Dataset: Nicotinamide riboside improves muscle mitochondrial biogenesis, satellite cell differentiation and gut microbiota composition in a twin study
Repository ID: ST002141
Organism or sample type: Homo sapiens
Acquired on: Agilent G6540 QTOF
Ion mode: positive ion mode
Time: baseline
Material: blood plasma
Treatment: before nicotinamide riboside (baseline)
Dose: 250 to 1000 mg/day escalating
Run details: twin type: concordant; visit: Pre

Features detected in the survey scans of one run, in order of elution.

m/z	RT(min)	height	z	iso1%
226.161	5.94	6.8e2	-	-
336.315	5.94	6.8e2	-	-
282.280	5.94	4.4e2	-	-
261.143	5.95	6.4e2	-	-
584.469	5.95	5.9e2	-	-
262.254	5.95	4.0e2	-	-
243.288	5.96	6.3e2	-	-
148.096	5.96	6.0e2	-	-
295.215	5.96	5.7e2	-	-
231.085	5.96	4.4e2	-	-
281.195	5.96	3.8e2	-	-
124.039	5.97	5.8e2	-	-
330.241	5.97	5.7e2	-	-
251.184	5.97	4.4e2	-	-
628.496	5.97	4.2e2	-	-
159.114	5.98	5.1e2	-	-
312.326	5.98	4.9e2	-	-
212.173	5.98	4.7e2	-	-
165.111	5.98	4.2e2	-	-
56.049	5.99	1.7e3	-	-
164.029	5.99	1.6e3	-	-
377.327	5.99	7.0e2	-	-
155.082	5.99	6.9e2	-	-
707.491	5.99	5.2e2	-	-
166.121	5.99	5.2e2	-	-
782.518	5.99	4.3e2	-	-
181.134	5.99	3.9e2	-	-
173.092	6.00	8.3e2	-	-
199.129	6.00	7.8e2	-	-
90.935	6.00	4.9e2	-	-
381.339	6.00	4.3e2	-	-
171.077	6.01	1.9e3	-	-
130.159	6.02	1.8e3	-	-
227.173	6.02	1.2e3	-	-
189.123	6.02	1.1e3	-	-
395.358	6.02	6.3e2	-	-
272.234	6.02	5.2e2	-	-
513.417	6.02	4.4e2	-	-
203.113	6.03	1.2e3	-	-
197.090	6.03	9.7e2	-	-
428.336	6.04	7.2e2	-	-
244.191	6.04	6.8e2	-	-
226.184	6.04	4.3e2	-	-
251.179	6.04	4.1e2	-	-
242.221	6.04	3.9e2	-	-
143.118	6.05	6.6e2	-	-
115.087	6.05	5.3e2	-	-
453.398	6.05	4.1e2	-	-
184.072	6.06	1.6e3	-	-
103.051	6.06	4.8e2	-	-
339.345	6.07	1.5e3	-	-
322.284	6.07	6.5e2	-	-
150.113	6.07	6.2e2	-	-
469.392	6.07	4.8e2	-	-
149.023	6.07	4.0e2	-	-
198.127	6.08	2.2e3	-	-
584.473	6.08	6.3e2	-	-
262.129	6.08	5.4e2	-	-
79.989	6.08	4.7e2	-	-
308.294	6.09	9.9e2	-	-
413.268	6.09	5.7e2	-	-
131.161	6.09	4.2e2	-	-
284.295	6.10	1.3e3	-	-
180.087	6.10	6.9e2	-	-
199.129	6.10	6.5e2	-	-
139.050	6.10	4.3e2	-	-
367.150	6.12	1.5e3	-	-
223.990	6.12	6.3e2	-	-
138.056	6.12	5.4e2	-	-
143.153	6.12	4.5e2	-	-
181.135	6.12	4.3e2	-	-
395.356	6.13	7.8e2	-	-
251.184	6.13	5.8e2	-	-
190.118	6.13	4.4e2	-	-
144.103	6.14	4.2e2	-	-
437.343	6.14	4.2e2	-	-
234.222	6.15	4.6e2	-	-
416.147	6.15	4.6e2	-	-
644.495	6.15	3.9e2	-	-
157.133	6.16	5.3e2	-	-
709.513	6.16	3.9e2	-	-
167.013	6.17	8.6e2	-	-
88.039	6.17	8.2e2	-	-
266.225	6.17	4.0e2	-	-
513.418	6.17	3.9e2	-	-
435.321	6.18	6.8e2	-	-
413.265	6.18	6.6e2	-	-
333.300	6.18	4.6e2	-	-
615.484	6.18	4.2e2	-	-
377.326	6.19	6.2e2	-	-
181.131	6.19	4.3e2	-	-
394.164	6.20	8.0e2	-	-
336.318	6.20	7.6e2	-	-
276.197	6.20	6.2e2	-	-
312.325	6.20	5.4e2	-	-
195.149	6.20	5.0e2	-	-
212.144	6.21	6.2e2	-	-
708.507	6.21	4.5e2	-	-
182.984	6.21	4.5e2	-	-
146.081	6.21	4.4e2	-	-
350.326	6.22	1.2e3	1	37
123.055	6.22	6.0e2	-	-
436.339	6.23	8.6e2	-	-
439.383	6.23	8.3e2	-	-
378.323	6.23	4.5e2	-	-
145.096	6.23	4.2e2	-	-
289.291	6.23	3.9e2	-	-
358.094	6.23	3.8e2	-	-
223.988	6.24	7.1e2	-	-
103.050	6.24	4.6e2	-	-
199.133	6.24	4.3e2	-	-
316.320	6.25	5.8e2	-	-
182.961	6.25	5.8e2	-	-
391.284	6.26	2.5e3	1	32
166.054	6.26	2.4e3	-	-
663.453	6.26	1.4e3	-	-
162.076	6.26	7.5e2	-	-
145.985	6.26	6.8e2	-	-
311.312	6.26	4.4e2	-	-
702.536	6.27	4.2e2	-	-
282.280	6.28	4.1e2	-	-
478.036	6.30	2.1e3	-	-
359.091	6.30	1.4e3	-	-
331.093	6.30	1.2e3	-	-
346.057	6.30	9.5e2	-	-
129.066	6.30	9.1e2	-	-
540.233	6.30	8.4e2	-	-
115.086	6.30	5.2e2	-	-
546.024	6.30	5.0e2	-	-
521.123	6.30	4.4e2	-	-
315.127	6.31	2.4e3	-	-
365.106	6.31	2.3e3	1	15
152.031	6.31	2.2e3	-	-
159.149	6.31	2.0e3	-	-
347.064	6.31	1.9e3	-	-
151.047	6.31	1.8e3	-	-
488.131	6.31	1.2e3	-	-
809.521	6.31	1.1e3	-	-
510.112	6.31	1.1e3	-	-
337.109	6.31	1.0e3	-	-
264.119	6.31	8.5e2	-	-
499.142	6.31	8.2e2	-	-
578.100	6.31	8.1e2	-	-
646.086	6.31	6.5e2	-	-
196.146	6.31	6.2e2	-	-
208.134	6.31	5.7e2	-	-
147.985	6.31	3.8e2	-	-
369.047	6.32	1.7e3	-	-
175.083	6.32	8.0e2	-	-
243.286	6.32	7.3e2	-	-
212.147	6.32	6.2e2	-	-
142.097	6.32	5.4e2	-	-
643.271	6.32	3.9e2	-	-
184.144	6.33	1.5e3	-	-
497.421	6.33	4.6e2	-	-
212.142	6.34	7.4e2	-	-
309.985	6.34	6.8e2	-	-
416.146	6.34	5.8e2	-	-
251.184	6.34	5.7e2	-	-
377.973	6.34	5.4e2	-	-
170.130	6.34	4.4e2	-	-
182.986	6.35	4.7e2	-	-
213.139	6.36	4.8e2	-	-
223.990	6.36	4.6e2	-	-
141.102	6.36	3.8e2	-	-
363.310	6.37	4.6e2	-	-
145.076	6.37	4.5e2	-	-
111.092	6.37	4.5e2	-	-
114.065	6.37	4.3e2	-	-
104.071	6.38	1.6e3	-	-
248.113	6.38	7.4e2	-	-
436.341	6.38	6.9e2	-	-
141.066	6.38	6.5e2	-	-
336.323	6.38	5.0e2	-	-
381.340	6.38	4.2e2	-	-
196.143	6.39	5.1e2	-	-
199.132	6.40	6.9e2	-	-
322.289	6.40	5.8e2	-	-
276.194	6.40	4.4e2	-	-
478.063	6.41	2.4e3	-	-
139.122	6.41	1.0e3	-	-
527.434	6.41	6.9e2	-	-
493.086	6.41	6.8e2	-	-
538.538	6.41	5.7e2	-	-
143.119	6.41	5.3e2	-	-
308.296	6.41	5.2e2	-	-
425.368	6.41	4.4e2	-	-
1060.011	6.42	2.4e3	1	87
824.069	6.42	1.9e3	-	-
87.055	6.42	1.8e3	-	-
823.064	6.42	8.2e2	-	-
116.034	6.42	6.1e2	-	-
162.073	6.42	5.8e2	-	-
488.949	6.42	4.8e2	-	-
88.039	6.42	4.2e2	-	-
1103.964	6.42	4.1e2	-	-
1425.997	6.42	3.8e2	-	-
1383.033	6.43	1.6e3	1	101
344.013	6.43	1.1e3	-	-
132.067	6.43	1.0e3	-	-
